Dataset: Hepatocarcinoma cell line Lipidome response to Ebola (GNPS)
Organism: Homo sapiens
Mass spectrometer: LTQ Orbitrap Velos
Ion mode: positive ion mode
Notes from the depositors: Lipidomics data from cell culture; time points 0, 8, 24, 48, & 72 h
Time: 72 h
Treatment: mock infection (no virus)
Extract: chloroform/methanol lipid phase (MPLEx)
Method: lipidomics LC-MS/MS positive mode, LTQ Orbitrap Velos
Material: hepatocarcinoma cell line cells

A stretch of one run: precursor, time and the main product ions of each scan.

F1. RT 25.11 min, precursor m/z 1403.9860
top (above 60% of base peak): m/z 1386.162
high (25-60%): m/z 576.846, 849.766, 1104.001
mid (5-25%): m/z 575.684, 577.822, 578.723, 721.542, 808.596, 824.805, 825.606, 826.559, 837.647, 838.681, 853.691, 855.832, 1022.657, 1104.829, 1118.357, 1147.498, 1279.351, 1280.889

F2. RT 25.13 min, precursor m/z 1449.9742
top (above 60% of base peak): m/z 849.512, 875.535
high (25-60%): m/z 575.531, 601.589, 847.540, 877.538
mid (5-25%): m/z 573.532, 603.598, 831.515, 857.553
low (below 5%): m/z 851.515, 873.602, 903.607

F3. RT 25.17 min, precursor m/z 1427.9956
top (above 60% of base peak): m/z 851.630, 852.589
high (25-60%): m/z 835.597, 847.588, 849.499, 850.619
mid (5-25%): m/z 565.299, 575.681, 576.656, 577.619, 578.676, 593.338, 821.628, 823.722, 825.502, 833.615, 853.647, 861.641, 863.625, 865.709, 879.632, 1409.429

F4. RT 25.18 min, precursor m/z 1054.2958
top (above 60% of base peak): m/z 149.045, 221.084, 281.051, 299.062, 341.018, 355.070
high (25-60%): m/z 225.043, 239.095, 282.051, 285.010, 300.062, 342.019, 356.071, 359.028, 415.037
mid (5-25%): m/z 147.066, 222.085, 286.010, 344.977, 360.029, 400.985, 416.038

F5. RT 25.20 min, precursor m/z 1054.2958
top (above 60% of base peak): m/z 221.085, 281.051, 299.062, 355.071
high (25-60%): m/z 149.045, 225.043, 239.095, 285.010, 341.018, 359.029, 415.037
mid (5-25%): m/z 147.066, 167.056, 207.033, 266.999, 326.966, 344.977, 400.985, 418.996, 429.089, 475.003
low (below 5%): m/z 295.104

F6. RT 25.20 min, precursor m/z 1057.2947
top (above 60% of base peak): m/z 149.045, 221.084, 225.043, 281.051, 299.062, 355.070
high (25-60%): m/z 222.085, 239.095, 282.052, 283.049, 285.010, 300.062, 301.059, 341.017, 342.020, 356.071, 357.068, 359.028, 416.037
mid (5-25%): m/z 223.080, 360.029, 415.037

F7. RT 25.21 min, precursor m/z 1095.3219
top (above 60% of base peak): m/z 1077.077, 1078.564
high (25-60%): m/z 764.439, 1038.300, 1044.962, 1077.770, 1079.278
mid (5-25%): m/z 481.193, 557.446, 573.362, 688.637, 819.655, 839.951, 947.611, 965.995, 969.995, 1007.898, 1034.973, 1037.519, 1050.995, 1057.257, 1063.787

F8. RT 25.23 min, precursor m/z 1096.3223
top (above 60% of base peak): m/z 1039.836, 1075.977, 1079.522, 1080.670
high (25-60%): m/z 426.340, 543.582, 547.081, 756.652, 820.524, 834.643, 866.013, 925.780, 941.743, 985.794, 1012.756, 1032.123, 1038.239, 1054.934, 1081.448
mid (5-25%): m/z 439.399, 471.168, 949.858

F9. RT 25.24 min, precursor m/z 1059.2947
top (above 60% of base peak): m/z 149.045, 221.085, 357.068
high (25-60%): m/z 222.085, 223.081, 225.043, 227.040, 239.095, 281.051, 282.052, 283.048, 285.009, 299.062, 300.062, 301.059, 343.016, 355.070, 356.071, 358.068, 359.031, 361.026, 417.035

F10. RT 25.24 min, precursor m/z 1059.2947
top (above 60% of base peak): m/z 355.111, 356.093, 357.071
high (25-60%): m/z 281.059, 283.043, 358.044, 359.032, 430.112, 431.102, 432.076, 505.123, 506.099, 1042.244
mid (5-25%): m/z 266.971, 282.067, 284.108, 340.969, 343.036, 429.071, 433.111, 504.187, 507.095

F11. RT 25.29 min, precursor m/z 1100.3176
top (above 60% of base peak): m/z 910.083, 972.639, 1042.076, 1075.070, 1081.668, 1082.517
high (25-60%): m/z 693.588, 780.124, 858.535, 895.047, 910.736, 967.528, 970.087, 988.606, 997.726, 1000.885, 1014.967, 1039.948, 1057.711, 1077.585, 1083.250, 1083.897

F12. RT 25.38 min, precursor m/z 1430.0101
top (above 60% of base peak): m/z 851.512, 852.545, 853.545
high (25-60%): m/z 575.522, 577.585, 578.687, 850.611, 854.654
mid (5-25%): m/z 576.529, 579.629, 580.586, 603.632, 824.630, 825.607, 826.581, 833.659, 835.556, 849.469, 855.633, 879.694, 880.680, 1411.587

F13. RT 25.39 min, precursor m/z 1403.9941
top (above 60% of base peak): m/z 824.689, 825.606, 853.676, 854.692
high (25-60%): m/z 551.579, 552.620, 553.674, 577.714, 578.724, 579.634, 823.539, 826.555, 827.732, 852.699, 855.655
mid (5-25%): m/z 550.623, 807.701, 851.521, 1174.251, 1358.392, 1385.453, 1386.329

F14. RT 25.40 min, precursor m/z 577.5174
top (above 60% of base peak): m/z 577.516
high (25-60%): m/z 265.236
mid (5-25%): m/z 237.223, 238.235, 239.233, 247.246, 266.239, 321.299
low (below 5%): m/z 121.099, 135.088, 137.124, 149.140, 151.141, 163.113, 165.142, 219.197, 248.218, 322.310, 339.369, 340.310, 502.492, 503.509

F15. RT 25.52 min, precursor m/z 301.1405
top (above 60% of base peak): m/z 241.101, 283.114
high (25-60%): m/z 240.288, 284.286
mid (5-25%): m/z 109.068, 114.972, 153.085, 159.072, 171.095, 185.185, 189.155, 202.012, 203.184, 205.067, 213.174, 227.220, 243.162, 245.122, 255.228, 264.999, 271.044, 272.781

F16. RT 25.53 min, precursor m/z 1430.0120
top (above 60% of base peak): m/z 851.600, 852.591, 853.551
high (25-60%): m/z 578.563, 835.622, 849.601, 850.593, 854.621
mid (5-25%): m/z 567.292, 575.639, 576.658, 577.513, 579.660, 580.472, 603.522, 825.580, 863.667, 878.715, 880.432, 881.616, 1411.712, 1412.451

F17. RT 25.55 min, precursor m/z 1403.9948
top (above 60% of base peak): m/z 825.639, 853.614, 1386.366
high (25-60%): m/z 551.475, 577.547, 809.621, 824.562, 826.679, 827.799, 852.602, 854.936, 855.667, 1295.414, 1309.932, 1318.807, 1342.534, 1343.392, 1344.312, 1346.278, 1385.585
mid (5-25%): m/z 550.613, 1354.778

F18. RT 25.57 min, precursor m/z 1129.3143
top (above 60% of base peak): m/z 149.045, 221.084, 225.043, 281.051, 299.062, 355.070, 359.029
high (25-60%): m/z 239.095, 285.010, 341.018, 356.070, 357.067
mid (5-25%): m/z 222.085, 267.000, 282.052, 300.063, 342.018, 343.016, 360.028, 361.027, 400.985, 415.037

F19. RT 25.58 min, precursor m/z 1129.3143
top (above 60% of base peak): m/z 149.045, 221.085, 225.043, 281.051, 299.062, 341.018, 355.071, 359.029
high (25-60%): m/z 239.095, 285.010, 342.019, 356.071, 360.029
mid (5-25%): m/z 147.066, 222.085, 266.999, 282.052, 300.063, 344.977, 400.985, 415.037, 429.090

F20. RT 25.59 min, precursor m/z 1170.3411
top (above 60% of base peak): m/z 1014.134, 1153.179
high (25-60%): m/z 309.154, 521.500, 526.610, 767.627, 804.611, 810.784, 812.024, 837.624, 873.755, 951.707, 997.794, 1111.487, 1125.795, 1135.585
mid (5-25%): m/z 355.352, 869.346, 890.018, 956.022, 1129.981, 1132.413

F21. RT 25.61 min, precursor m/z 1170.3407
top (above 60% of base peak): m/z 912.703, 1111.389, 1153.188
high (25-60%): m/z 309.307, 460.104, 983.259, 1068.367, 1070.385, 1085.835, 1125.448, 1163.972
mid (5-25%): m/z 552.178, 680.620, 762.042, 801.709, 863.852, 916.754, 1095.209, 1110.011, 1112.413, 1113.945, 1126.052

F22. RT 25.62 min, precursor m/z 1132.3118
top (above 60% of base peak): m/z 149.045, 221.085, 281.051, 355.070
high (25-60%): m/z 222.085, 223.081, 225.043, 239.096, 282.051, 283.049, 285.010, 299.062, 300.063, 301.059, 341.018, 342.018, 343.017, 356.071, 357.068, 359.030, 361.026
mid (5-25%): m/z 360.029

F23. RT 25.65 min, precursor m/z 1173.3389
top (above 60% of base peak): m/z 1155.172
high (25-60%): m/z 569.253, 640.013, 651.442, 674.753, 697.535, 837.640, 847.695, 920.741, 1075.003, 1077.382, 1088.381, 1137.557, 1156.033
mid (5-25%): m/z 369.243, 740.229, 916.581, 1130.011, 1131.329, 1135.910, 1140.881, 1145.031

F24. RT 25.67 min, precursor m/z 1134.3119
top (above 60% of base peak): m/z 149.045, 221.085, 225.044, 281.051, 301.059, 361.028
high (25-60%): m/z 151.042, 222.085, 223.079, 227.039, 239.094, 282.051, 283.049, 285.009, 341.018, 343.016, 355.071, 356.072, 357.068, 358.069, 359.030, 362.026

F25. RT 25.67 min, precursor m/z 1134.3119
top (above 60% of base peak): m/z 357.070, 431.112, 432.087
high (25-60%): m/z 283.044, 341.043, 342.966, 355.020, 356.038, 358.192, 359.034, 429.103, 430.060, 433.140
mid (5-25%): m/z 281.043, 282.063, 342.014, 344.079, 505.181, 506.089, 507.112, 1116.048, 1117.104

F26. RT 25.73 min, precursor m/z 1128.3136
top (above 60% of base peak): m/z 149.045, 221.085, 225.043, 281.051, 299.062, 341.018, 355.070, 359.029
high (25-60%): m/z 239.095, 282.052, 285.010, 342.018, 356.071, 360.029
mid (5-25%): m/z 167.055, 207.032, 222.086, 267.000, 300.062, 400.982, 415.038, 429.087

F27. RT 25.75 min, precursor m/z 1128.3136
top (above 60% of base peak): m/z 149.045, 221.085, 225.043, 281.051, 299.062, 341.018, 355.071, 359.029
high (25-60%): m/z 239.095, 285.010, 400.984, 415.037
mid (5-25%): m/z 147.066, 167.055, 207.033, 266.999, 324.987, 326.968, 344.976, 418.998, 429.089, 1110.852

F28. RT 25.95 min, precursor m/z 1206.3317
top (above 60% of base peak): m/z 429.088, 430.112, 431.085
high (25-60%): m/z 281.105, 282.153, 283.122, 355.082, 356.101, 357.064, 432.089, 503.156, 504.135, 505.150, 1189.422
mid (5-25%): m/z 325.005, 341.015, 342.076, 343.060, 358.119, 359.079, 433.131, 506.222

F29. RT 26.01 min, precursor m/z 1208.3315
top (above 60% of base peak): m/z 111.848, 179.958, 273.312, 310.006, 421.219, 510.143, 716.668, 968.321

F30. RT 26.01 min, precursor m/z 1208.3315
top (above 60% of base peak): m/z 431.115
high (25-60%): m/z 281.060, 283.124, 343.084, 355.143, 356.138, 357.068, 358.075, 429.102, 430.121, 432.155, 433.125, 505.239, 506.166, 507.158, 1190.127, 1191.222
mid (5-25%): m/z 282.073, 344.071, 359.061, 504.166, 1148.171

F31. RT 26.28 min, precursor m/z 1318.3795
top (above 60% of base peak): m/z 1148.617, 1300.053, 1301.309
high (25-60%): m/z 309.381, 345.095, 354.171, 659.796, 793.566, 934.012, 1054.280, 1062.245, 1078.928, 1089.108, 1132.269, 1217.853, 1268.097, 1269.384, 1272.964, 1302.109
mid (5-25%): m/z 655.908, 983.992, 1141.361

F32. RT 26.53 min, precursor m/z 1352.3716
top (above 60% of base peak): m/z 355.056, 429.071
high (25-60%): m/z 341.009, 356.117, 430.078, 431.178, 503.129
mid (5-25%): m/z 281.048, 281.986, 324.981, 326.914, 342.069, 343.074, 344.983, 357.082, 369.150, 415.025, 504.104, 505.105, 1319.238, 1334.357, 1335.316

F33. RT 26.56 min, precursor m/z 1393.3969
top (above 60% of base peak): m/z 1393.413
high (25-60%): m/z 825.611, 1319.333, 1350.265
mid (5-25%): m/z 407.130, 710.644, 745.847, 815.909, 839.760, 860.795, 869.112, 896.881, 1045.329, 1121.615, 1321.902, 1326.149, 1331.919, 1340.226, 1348.173, 1366.472, 1375.138, 1376.573

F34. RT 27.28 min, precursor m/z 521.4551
top (above 60% of base peak): m/z 237.221, 285.234
high (25-60%): m/z 209.178, 211.207, 219.211
mid (5-25%): m/z 111.126, 121.152, 123.092, 135.064, 137.103, 149.161, 163.204, 183.136, 191.193, 239.261, 264.320, 265.248, 293.334, 313.264, 447.515, 503.546
low (below 5%): m/z 151.156

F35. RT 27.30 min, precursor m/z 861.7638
top (above 60% of base peak): m/z 844.828
high (25-60%): m/z 551.510, 563.511, 589.537, 590.569
mid (5-25%): m/z 536.568, 537.550, 538.514, 549.596, 550.501, 552.593, 562.575, 564.493, 565.603, 566.607, 575.599, 576.491, 587.559, 588.483, 591.589, 826.880, 844.012

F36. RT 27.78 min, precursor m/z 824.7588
top (above 60% of base peak): m/z 550.531, 551.504
high (25-60%): m/z 524.512, 525.496, 549.615, 552.493, 553.532, 579.551
mid (5-25%): m/z 523.506, 578.562, 807.719
low (below 5%): m/z 577.514

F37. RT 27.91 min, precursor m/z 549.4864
top (above 60% of base peak): m/z 313.279
mid (5-25%): m/z 219.220, 237.239, 239.236, 311.323
low (below 5%): m/z 121.092, 135.131, 137.098, 149.147, 265.290, 293.246, 313.994

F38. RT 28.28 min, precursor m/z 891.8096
top (above 60% of base peak): m/z 592.605
high (25-60%): m/z 591.600, 604.592, 874.985
mid (5-25%): m/z 603.581, 620.677
low (below 5%): m/z 563.641, 564.626, 566.564, 567.608, 568.653, 576.586, 579.602, 580.607, 593.585, 609.471, 619.571, 856.886, 874.172

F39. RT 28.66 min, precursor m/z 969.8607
top (above 60% of base peak): m/z 953.048
mid (5-25%): m/z 592.637, 603.701, 604.705, 617.665, 618.690, 632.709, 642.679, 656.714, 669.743, 670.730, 682.727, 935.032, 952.440
low (below 5%): m/z 591.678, 631.712, 641.620, 644.684, 655.744, 672.746, 684.738, 698.775

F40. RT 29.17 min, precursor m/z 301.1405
top (above 60% of base peak): m/z 241.225, 283.225
high (25-60%): m/z 191.066, 245.215
mid (5-25%): m/z 147.106, 149.043, 151.093, 155.038, 163.114, 171.219, 195.135, 197.226, 215.016, 219.233, 225.147, 226.888, 237.095, 239.090, 241.851, 243.202, 265.171, 284.143

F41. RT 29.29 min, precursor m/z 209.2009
top (above 60% of base peak): m/z 149.018, 191.015
high (25-60%): m/z 167.019
low (below 5%): m/z 139.139

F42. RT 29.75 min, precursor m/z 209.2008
top (above 60% of base peak): m/z 149.028, 191.081
high (25-60%): m/z 167.046

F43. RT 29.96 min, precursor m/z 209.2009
top (above 60% of base peak): m/z 148.993, 167.046, 191.008
low (below 5%): m/z 139.120

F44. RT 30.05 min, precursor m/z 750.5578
top (above 60% of base peak): m/z 732.679
high (25-60%): m/z 665.252, 689.932, 690.679, 692.413, 715.632, 731.956, 733.691
mid (5-25%): m/z 493.372, 494.482, 551.704, 562.437, 618.566, 620.529, 626.569, 631.798, 635.572, 646.731, 691.526, 693.424, 706.640, 714.482

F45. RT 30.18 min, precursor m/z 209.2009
top (above 60% of base peak): m/z 149.010, 191.058
high (25-60%): m/z 166.990
mid (5-25%): m/z 182.228, 190.182
low (below 5%): m/z 100.125

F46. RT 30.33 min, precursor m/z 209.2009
top (above 60% of base peak): m/z 149.043, 191.089
high (25-60%): m/z 166.990
low (below 5%): m/z 139.172, 168.070

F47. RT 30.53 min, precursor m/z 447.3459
top (above 60% of base peak): m/z 141.110, 289.122, 290.114
high (25-60%): m/z 85.098, 99.079, 142.121, 308.189
mid (5-25%): m/z 86.097, 149.062, 307.238, 318.057, 413.200, 430.208, 431.261
low (below 5%): m/z 150.083, 169.152, 363.199, 388.041, 389.347, 390.254, 391.054, 439.828

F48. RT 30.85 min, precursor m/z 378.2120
top (above 60% of base peak): m/z 360.415
high (25-60%): m/z 318.133, 361.261
mid (5-25%): m/z 97.082, 99.128, 101.088, 111.131, 113.064, 115.138, 123.113, 157.095, 248.186, 262.136, 290.263, 293.042, 316.298, 319.216, 320.342, 334.194, 342.291, 343.336, 359.413

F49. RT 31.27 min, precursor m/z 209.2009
top (above 60% of base peak): m/z 149.027, 191.069
high (25-60%): m/z 167.014
mid (5-25%): m/z 182.201
low (below 5%): m/z 139.169, 190.029

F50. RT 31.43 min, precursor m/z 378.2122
top (above 60% of base peak): m/z 318.209, 359.755, 361.357
high (25-60%): m/z 97.120, 99.071, 113.081, 115.143, 123.079, 289.276, 290.290, 293.135, 317.316, 319.283, 320.118, 343.293
mid (5-25%): m/z 142.107, 151.184, 155.201, 261.137, 322.192, 332.339, 342.191

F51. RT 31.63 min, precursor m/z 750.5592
top (above 60% of base peak): m/z 732.732
high (25-60%): m/z 652.708, 665.353, 668.304, 689.566, 690.523, 692.400, 733.689, 741.129
mid (5-25%): m/z 578.443, 592.507, 603.613, 620.507, 621.807, 635.699, 687.645, 691.539, 706.197, 707.393, 714.564, 715.540, 732.040

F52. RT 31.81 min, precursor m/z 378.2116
top (above 60% of base peak): m/z 360.242, 361.150
mid (5-25%): m/z 111.105, 114.954, 139.107, 141.185, 193.073, 248.161, 262.190, 289.291, 290.223, 293.086, 315.216, 318.366, 320.330, 321.144, 322.134, 332.271, 334.349, 342.309, 343.292, 350.169

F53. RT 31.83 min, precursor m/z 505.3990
top (above 60% of base peak): m/z 487.324
high (25-60%): m/z 445.277, 488.312
mid (5-25%): m/z 329.244, 333.256, 373.268, 375.281, 379.323, 389.235, 393.014, 405.227, 417.274, 420.095, 421.048, 423.270, 443.403, 447.330, 459.356, 461.233, 469.229, 470.286, 497.000

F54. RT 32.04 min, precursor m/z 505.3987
top (above 60% of base peak): m/z 487.338, 505.393
high (25-60%): m/z 445.245, 488.344
mid (5-25%): m/z 329.260, 375.240, 387.120, 405.279, 417.328, 420.170, 421.182, 446.126, 447.276, 461.335, 469.341, 470.377, 496.825
low (below 5%): m/z 323.122, 351.194, 391.262, 443.392, 459.310

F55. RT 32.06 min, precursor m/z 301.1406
top (above 60% of base peak): m/z 301.136
mid (5-25%): m/z 171.160, 240.247, 241.117, 245.204, 283.264
low (below 5%): m/z 153.148, 158.118, 173.066, 183.117, 189.145, 192.951, 201.072, 213.105, 215.210, 235.110, 243.144, 255.180, 258.123, 261.022, 265.258, 271.122

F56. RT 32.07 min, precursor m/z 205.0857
top (above 60% of base peak): m/z 205.087
high (25-60%): m/z 147.003, 159.117, 163.969
mid (5-25%): m/z 103.013, 105.126, 131.116, 163.112, 174.214, 177.091, 177.127, 187.113

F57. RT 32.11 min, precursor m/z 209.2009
top (above 60% of base peak): m/z 149.016, 167.026, 191.043
low (below 5%): m/z 139.109, 190.193

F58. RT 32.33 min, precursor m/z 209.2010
top (above 60% of base peak): m/z 149.031, 191.054
high (25-60%): m/z 167.039
mid (5-25%): m/z 182.227
low (below 5%): m/z 139.180, 163.157, 189.820

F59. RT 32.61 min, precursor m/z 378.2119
top (above 60% of base peak): m/z 360.254
high (25-60%): m/z 361.305
mid (5-25%): m/z 97.113, 99.120, 111.101, 113.116, 115.082, 123.121, 137.150, 141.045, 157.198, 248.127, 262.104, 290.317, 293.064, 304.188, 318.242, 319.203, 320.252, 334.006, 342.178, 343.274

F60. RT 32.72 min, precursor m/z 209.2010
top (above 60% of base peak): m/z 149.045, 191.048
high (25-60%): m/z 166.940
low (below 5%): m/z 139.181

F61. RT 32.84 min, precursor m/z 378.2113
top (above 60% of base peak): m/z 262.047, 279.054, 280.057
high (25-60%): m/z 236.068, 261.043
mid (5-25%): m/z 123.080, 127.985, 235.065, 247.779, 253.073, 284.910, 297.065, 298.068, 305.854, 318.210, 335.153, 359.250, 360.266

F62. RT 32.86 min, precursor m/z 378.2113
top (above 60% of base peak): m/z 360.255
high (25-60%): m/z 99.114, 318.136, 361.274
mid (5-25%): m/z 97.071, 101.003, 109.081, 113.099, 115.131, 123.142, 141.130, 157.124, 248.235, 262.175, 289.314, 290.344, 304.286, 315.224, 316.249, 319.331, 320.330, 343.180

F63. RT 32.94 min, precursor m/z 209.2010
top (above 60% of base peak): m/z 149.029, 191.064
high (25-60%): m/z 167.008
mid (5-25%): m/z 190.166
